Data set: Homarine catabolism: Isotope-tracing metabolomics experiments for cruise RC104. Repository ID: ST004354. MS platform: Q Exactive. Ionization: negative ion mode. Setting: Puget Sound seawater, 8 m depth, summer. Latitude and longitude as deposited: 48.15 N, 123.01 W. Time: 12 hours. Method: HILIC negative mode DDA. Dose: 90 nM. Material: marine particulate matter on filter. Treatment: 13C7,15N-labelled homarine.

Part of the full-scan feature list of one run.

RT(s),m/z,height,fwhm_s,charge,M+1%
1456,61.017,1.5e5,4,-,-
1459,156.942,5.2e5,36,-,-
1459,61.017,3.1e5,9,-,-
1459,149.035,2.1e5,8,-,-
1460,142.962,1.3e5,25,-,-
1461,114.985,1.1e5,26,-,-
1462,61.001,3.0e5,5,-,-
1462,140.964,9.3e5,34,1,12
1462,149.035,2.3e5,13,-,-
1462,90.018,1.0e5,22,-,-
1465,248.927,1.4e5,38,-,-
1466,65.997,1.6e6,61,1,3
1466,131.035,3.2e5,14,-,-
1466,176.046,2.5e5,20,-,-
1466,61.017,2.5e5,13,-,-
1470,139.014,2.3e5,46,-,-
1470,162.030,2.1e5,12,-,-
1471,165.077,1.0e5,79,-,-
1472,131.035,3.3e5,6,-,-
1472,82.016,9.5e4,32,-,-
1473,123.019,7.3e5,56,1,8
1473,114.018,7.3e5,55,-,-
1473,61.036,1.2e5,24,-,-
1474,151.050,2.9e5,73,-,-
1474,147.055,9.5e4,14,-,-
1475,196.935,1.0e5,34,-,-
1476,61.001,3.9e5,13,-,-
1476,258.909,1.1e5,16,-,-
1476,158.955,1.0e5,27,-,-
1477,61.017,3.8e5,8,-,-
1478,131.035,3.4e5,8,-,-
1478,238.913,1.1e5,31,-,-
1479,122.035,2.7e6,76,-,-
1479,147.019,1.0e5,18,-,-
1479,144.019,9.9e4,29,-,-
1480,112.014,1.2e5,59,-,-
1481,131.045,1.0e5,26,-,-
1482,218.068,1.0e5,26,-,-
1483,144.056,1.2e5,111,-,-
1483,61.036,1.1e5,29,-,-
